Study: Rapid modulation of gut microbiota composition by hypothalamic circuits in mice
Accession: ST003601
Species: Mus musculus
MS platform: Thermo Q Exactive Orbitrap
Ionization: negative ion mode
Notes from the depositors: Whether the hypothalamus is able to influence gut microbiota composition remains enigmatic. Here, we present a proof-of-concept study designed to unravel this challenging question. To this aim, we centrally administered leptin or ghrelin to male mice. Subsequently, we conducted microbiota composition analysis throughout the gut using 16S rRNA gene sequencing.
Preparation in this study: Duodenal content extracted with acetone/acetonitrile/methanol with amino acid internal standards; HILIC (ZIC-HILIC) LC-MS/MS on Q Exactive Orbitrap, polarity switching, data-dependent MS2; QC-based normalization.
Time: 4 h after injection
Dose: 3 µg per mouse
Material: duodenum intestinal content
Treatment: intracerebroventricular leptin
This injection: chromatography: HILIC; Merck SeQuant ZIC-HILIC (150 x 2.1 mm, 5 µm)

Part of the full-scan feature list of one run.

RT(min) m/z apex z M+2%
3.30 246.992 1.9e5 - -
3.30 179.039 1.8e5 - -
3.30 73.030 1.6e5 - -
3.30 166.016 1.4e5 - -
3.30 136.893 1.2e5 - -
3.30 511.964 1.0e5 - -
3.30 311.169 6.3e4 - -
3.30 125.001 5.0e4 - -
3.30 370.133 4.9e4 - -
3.30 119.025 4.4e4 - -
3.36 528.263 9.0e5 1 -
3.36 494.258 8.8e5 - -
3.36 194.047 8.8e5 - -
3.36 275.023 8.4e5 - -
3.36 120.998 8.2e5 - -
3.36 247.003 8.0e5 - -
3.36 531.299 7.7e5 1 -
3.36 82.972 7.6e5 - -
3.36 214.019 7.6e5 - -
3.36 218.966 5.9e5 - -
3.36 498.320 5.4e5 - -
3.36 364.180 5.3e5 - -
3.36 318.102 5.3e5 - -
3.36 308.117 5.2e5 - -
3.36 554.317 4.6e5 - -
3.36 339.055 4.5e5 - -
3.36 164.987 4.4e5 - -
3.36 362.164 4.2e5 - -
3.36 296.982 4.0e5 - -
3.36 133.016 3.4e5 - -
3.36 294.101 3.4e5 - -
3.36 134.896 3.2e5 - -
3.36 445.208 2.9e5 - -
3.36 406.154 2.8e5 - -
3.36 122.977 2.6e5 - -
3.36 390.160 2.5e5 - -
3.36 379.213 2.4e5 - -
3.36 698.372 2.4e5 - -
3.36 130.931 2.3e5 - -
3.36 155.000 2.2e5 - -
3.36 508.328 2.1e5 - -
3.36 183.006 2.0e5 - -
3.36 276.091 2.0e5 - -
3.36 96.010 2.0e5 - -
3.36 690.319 1.9e5 1 -
3.36 238.055 1.9e5 - -
3.36 161.047 1.9e5 - -
3.36 220.963 1.9e5 - -
3.36 541.283 1.7e5 - -
3.36 193.018 1.7e5 - -
3.36 376.144 1.5e5 - -
3.36 265.148 1.5e5 - -
3.36 352.108 1.3e5 - -
3.36 392.175 1.3e5 - -
3.36 225.045 1.3e5 - -
3.36 543.299 1.3e5 - -
3.36 160.063 1.2e5 - -
3.36 174.024 1.2e5 - -
3.36 120.040 1.2e5 - -
3.36 72.993 1.0e5 - -
3.36 124.016 1.0e5 - -
3.36 100.005 9.8e4 - -
3.36 372.149 9.7e4 - -
3.36 434.223 9.4e4 - -
3.36 84.010 9.3e4 - -
3.36 126.021 8.8e4 - -
3.36 113.001 8.8e4 - -
3.36 530.287 8.4e4 - -
3.36 139.005 7.9e4 - -
3.36 633.366 7.8e4 - -
3.36 137.001 6.8e4 - -
3.36 185.004 6.2e4 - -
3.36 137.976 5.4e4 - -
3.36 162.895 5.4e4 - -
3.36 301.016 4.5e4 - -
3.41 196.008 9.3e5 1 -
3.41 218.013 8.9e5 - -
3.41 235.049 5.8e5 - -
3.41 262.068 5.0e5 - -
3.41 80.966 4.9e5 - -
3.41 241.012 4.8e5 - -
3.41 685.341 3.6e5 - -
3.41 169.052 3.4e5 - -
3.41 238.022 2.6e5 - -
3.41 159.031 2.5e5 - -
3.41 321.156 2.4e5 - -
3.41 218.997 2.1e5 - -
3.41 243.009 1.6e5 - -
3.41 393.196 1.6e5 - -
3.41 163.062 1.5e5 - -
3.41 237.046 1.4e5 - -
3.41 190.019 1.4e5 - -
3.41 118.905 1.1e5 - -
3.41 116.909 1.1e5 - -
3.41 138.972 9.7e4 - -
3.41 695.468 8.7e4 - -
3.41 84.944 7.4e4 - -
3.41 157.873 6.9e4 - -
3.41 84.991 6.5e4 - -
3.41 225.089 6.1e4 - -
3.47 167.039 8.2e5 - -
3.47 170.047 2.8e5 - -
3.47 497.203 1.6e5 - -
3.47 159.067 5.3e4 - -
3.47 137.026 4.5e4 - -
3.52 132.869 8.1e5 - -
3.52 144.068 5.0e5 - -
3.52 356.102 3.2e5 - -
3.52 239.078 2.9e5 - -
3.52 188.036 2.3e5 - -
3.52 71.014 2.1e5 - -
3.52 182.023 1.8e5 - -
3.52 113.026 1.6e5 - -
3.52 645.345 1.4e5 - -
3.52 336.113 1.2e5 - -
3.52 74.025 8.8e4 - -
3.52 263.038 8.1e4 - -
3.52 189.054 7.7e4 - -
3.52 183.034 7.4e4 - -
3.52 101.025 7.2e4 - -
3.52 399.166 5.5e4 - -
3.52 507.223 5.1e4 - -
3.52 109.042 3.8e4 - -
3.52 163.016 3.0e4 - -
3.57 251.052 3.4e5 - -
3.57 131.036 3.0e5 - -
3.57 247.063 1.1e5 - -
3.57 308.154 9.9e4 - -
3.57 167.003 8.5e4 - -
3.57 279.102 7.8e4 - -
3.57 203.057 6.7e4 - -
3.57 156.006 5.7e4 - -
3.57 493.231 5.2e4 - -
3.57 162.032 4.3e4 - -
3.57 164.052 3.8e4 - -
3.57 304.236 3.0e4 - -
3.63 485.166 1.8e5 1 -
3.63 850.370 1.6e5 1 -
3.63 91.027 1.6e5 - -
3.63 210.026 9.7e4 - -
3.63 85.005 5.7e4 - -
3.63 152.000 4.7e4 - -
3.63 88.005 4.2e4 - -
3.63 146.037 4.1e4 - -
3.63 391.271 2.7e4 - -
3.68 136.864 3.0e5 - -
3.68 414.065 2.4e5 - -
3.68 268.031 2.0e5 - -
3.68 302.136 1.1e5 - -
3.68 330.024 1.1e5 - -
3.68 63.993 1.0e5 - -
3.68 286.041 7.5e4 - -
3.68 699.499 5.3e4 - -
3.68 192.034 4.6e4 - -
3.74 212.042 9.0e5 - -
3.74 232.065 8.5e5 1 -
3.74 134.866 5.4e5 - -
3.74 88.041 3.5e5 - -
3.74 280.078 3.4e5 - -
3.74 246.098 2.6e5 - -
3.74 492.227 2.4e5 - -
3.74 217.083 2.1e5 - -
3.74 236.005 1.7e5 - -
3.74 150.036 1.6e5 - -
3.74 398.131 1.6e5 - -
3.74 148.025 9.8e4 - -
3.74 202.073 8.1e4 - -
3.74 198.042 7.7e4 - -
3.74 187.073 7.2e4 - -
3.74 204.089 7.0e4 - -
3.74 246.941 5.9e4 - -
3.79 378.160 8.8e5 1 -
3.79 367.093 3.3e5 - -
3.79 403.161 2.3e5 - -
3.79 335.135 2.1e5 1 -
3.79 333.029 1.7e5 - -
3.79 176.003 1.6e5 - -
3.79 671.466 1.1e5 1 -
3.79 257.078 9.9e4 - -
3.79 181.996 6.3e4 - -
3.79 138.861 4.7e4 - -
3.79 347.135 4.6e4 - -
3.79 467.302 4.3e4 - -
3.79 164.048 3.4e4 - -
3.79 154.052 2.7e4 - -
3.85 132.993 8.4e5 - -
3.85 304.097 4.4e5 - -
3.85 340.074 1.5e5 - -
3.85 393.065 1.3e5 - -
3.85 332.081 1.1e5 - -
3.85 194.050 9.2e4 - -
3.85 803.397 8.8e4 - -
3.85 546.256 8.0e4 - -
3.85 281.034 6.6e4 - -
3.85 118.052 6.5e4 - -
3.85 182.924 6.4e4 - -
3.85 154.027 3.7e4 - -
3.90 182.998 2.9e5 - -
3.90 531.299 1.6e5 - -
3.90 231.045 1.3e5 - -
3.90 373.151 1.2e5 - -
3.90 361.151 1.1e5 - -
3.90 283.082 1.1e5 - -
3.90 131.073 5.1e4 - -
3.90 468.206 4.0e4 - -
3.90 325.184 3.5e4 - -
3.90 147.068 2.5e4 - -
3.96 306.102 4.7e5 1 -
3.96 498.320 4.5e5 - -
3.96 647.345 1.5e5 1 -
3.96 499.331 1.3e5 - -
3.96 91.991 1.3e5 - -
3.96 183.005 1.1e5 - -
3.96 498.349 1.1e5 - -
3.96 348.124 6.5e4 - -
3.96 498.584 5.7e4 - -
3.96 182.922 5.4e4 - -
3.96 277.507 4.4e4 - -
4.01 258.992 4.2e5 1 -
4.01 499.308 3.3e5 - -
4.01 349.151 3.0e5 - -
4.01 313.086 1.0e5 - -
4.01 497.988 5.1e4 - -
4.01 209.013 3.7e4 - -
4.07 80.966 8.0e5 - -
4.07 194.998 4.8e5 - -
4.07 498.259 3.4e5 - -
4.07 90.981 1.3e5 - -
4.07 249.055 1.2e5 - -
4.07 502.290 1.2e5 - -
4.07 700.322 1.2e5 - -
4.07 453.306 3.9e4 - -
4.07 70.948 2.4e4 - -
4.12 498.339 2.0e5 - -
4.12 507.223 1.0e5 - -
4.12 389.146 8.6e4 - -
4.12 79.957 3.8e4 - -
4.12 331.027 3.4e4 - -
4.12 194.104 3.1e4 - -
4.18 350.128 5.4e5 - -
4.18 329.031 3.6e5 - -
4.18 484.274 3.0e5 1 -
4.18 337.039 1.5e5 - -
4.18 176.057 9.7e4 - -
4.18 221.013 6.1e4 - -
4.18 90.994 5.7e4 - -
4.18 218.997 5.7e4 - -
4.18 151.008 5.6e4 - -
4.18 91.014 4.8e4 - -
4.18 240.001 4.4e4 - -
4.18 141.032 3.7e4 - -
4.23 394.154 4.1e5 1 -
4.23 226.003 2.9e5 - -
4.23 209.067 1.7e5 - -
4.23 128.070 1.5e5 - -
4.23 373.173 1.1e5 - -
4.23 322.133 1.1e5 - -
4.23 495.315 4.6e4 - -
4.23 304.087 3.8e4 - -
4.23 145.925 3.2e4 - -
4.23 704.297 3.0e4 - -
4.28 212.003 9.0e5 - -
4.28 163.008 3.6e5 - -
4.28 182.998 3.0e5 - -
4.28 334.097 1.6e5 - -
4.28 405.170 6.7e4 - -
4.28 758.393 6.6e4 - -
4.34 527.268 9.2e4 - -
4.34 112.983 5.2e4 - -
4.39 259.093 5.6e5 - -
4.39 556.332 3.0e5 1 -
4.39 280.078 3.0e5 - -
4.39 206.046 2.8e5 - -
4.39 253.060 2.4e5 - -
4.39 208.029 2.0e5 - -
4.39 478.212 1.7e5 - -
4.39 266.089 1.5e5 - -
4.39 173.058 1.2e5 - -
4.39 255.057 1.0e5 - -
4.39 716.382 9.4e4 - -
4.39 545.277 6.3e4 - -
4.39 179.036 6.2e4 - -
4.39 125.037 5.1e4 - -
4.39 561.275 3.9e4 - -
4.39 139.016 3.9e4 - -
4.39 228.901 3.5e4 - -
4.39 779.368 2.8e4 - -
4.45 302.066 6.4e5 - -
4.45 218.067 6.3e5 - -
4.45 103.005 3.5e5 - -
4.45 329.086 2.5e5 - -
4.45 439.161 2.2e5 1 -
4.45 528.263 2.1e5 1 -
4.45 261.109 1.7e5 - -
4.45 377.146 1.7e5 - -
4.45 521.239 1.5e5 - -
4.45 186.078 1.5e5 - -
4.45 511.255 1.1e5 - -
4.45 210.045 1.1e5 - -
4.45 181.019 9.5e4 - -
4.45 395.094 9.1e4 - -
4.45 206.997 9.0e4 - -
4.45 769.504 8.4e4 - -
4.45 403.198 7.8e4 - -
4.45 406.191 7.6e4 - -
4.45 771.521 5.9e4 - -
4.45 378.105 5.5e4 - -
4.45 365.081 5.5e4 - -
4.45 281.051 4.6e4 - -
4.45 334.133 4.5e4 - -
4.45 359.081 3.7e4 - -
4.45 532.302 2.8e4 - -
4.50 554.316 9.6e5 1 -
4.50 745.503 5.9e5 1 -
4.50 773.537 4.0e5 1 -
4.50 288.120 3.3e5 1 -
4.50 182.047 2.7e5 - -
4.50 156.964 2.3e5 - -
4.50 775.551 2.0e5 1 -
4.50 251.060 1.7e5 - -
4.50 135.026 1.5e5 - -
4.50 371.194 1.4e5 - -
4.50 195.993 1.3e5 - -
4.50 376.144 1.2e5 - -
4.50 335.135 1.1e5 - -
4.50 416.193 1.0e5 - -
4.50 368.076 9.7e4 - -
4.50 378.196 9.2e4 - -
4.50 203.020 7.3e4 - -
4.50 135.021 6.9e4 - -
4.50 237.037 4.6e4 - -
4.56 136.029 9.2e5 1 -
4.56 171.009 9.1e5 - -
4.56 156.031 2.6e5 - -
4.56 173.006 2.3e5 - -
4.56 533.165 2.1e5 1 -
4.56 324.097 1.2e5 - -
4.56 143.036 1.0e5 - -
4.56 198.027 8.3e4 - -
4.56 270.146 8.3e4 - -
4.56 330.024 7.0e4 - -
4.56 649.361 4.7e4 - -
4.56 84.944 4.6e4 - -
4.56 123.013 4.5e4 - -
4.56 310.932 4.5e4 - -
4.56 352.108 4.4e4 - -
4.56 92.011 3.4e4 - -
4.56 168.031 2.4e4 - -
4.61 135.027 3.7e5 - -
4.61 337.039 3.1e5 1 -
4.61 201.054 3.0e5 - -
4.61 165.078 2.6e5 - -
4.61 211.083 2.4e5 - -
4.61 401.146 2.2e5 - -
4.61 191.003 1.2e5 - -
4.61 203.051 1.0e5 - -
4.61 387.130 8.7e4 - -
4.61 144.993 8.2e4 - -
4.61 304.042 5.6e4 - -
4.61 542.315 5.3e4 - -
4.61 385.210 4.7e4 - -
4.66 241.047 2.5e5 - -
4.66 290.081 2.3e5 - -
4.66 226.036 2.2e5 - -
4.66 396.090 2.2e5 - -
4.66 96.961 1.1e5 - -
4.66 234.008 1.1e5 - -
4.66 493.143 9.9e4 - -
4.66 140.011 7.8e4 - -
4.66 574.287 6.9e4 - -
4.66 112.991 5.7e4 - -
4.66 232.083 5.6e4 - -
4.66 277.023 5.0e4 - -
4.66 623.344 3.6e4 - -
4.66 523.254 3.6e4 - -
4.66 166.052 2.8e4 - -
4.72 131.036 6.1e5 - -
4.72 239.078 3.5e5 - -
4.72 113.026 2.8e5 - -
4.72 263.038 1.7e5 - -
4.72 276.989 1.6e5 - -
4.72 255.072 1.3e5 - -
4.72 132.032 1.2e5 - -
4.72 101.025 1.2e5 - -
4.72 85.030 1.1e5 - -
4.72 278.986 9.5e4 - -
4.72 296.081 7.8e4 - -
4.72 118.905 7.5e4 - -
4.72 240.065 5.5e4 - -
4.72 269.088 4.7e4 - -
4.72 119.025 3.1e4 - -
4.77 119.036 7.2e5 1 9
4.77 347.135 4.1e5 1 -
4.77 163.062 3.4e5 - -
4.77 71.014 3.1e5 - -
4.77 182.998 2.9e5 - -
4.77 83.026 2.9e5 - -
4.77 265.082 2.7e5 - -
4.77 186.042 2.0e5 - -
4.77 329.081 1.7e5 - -
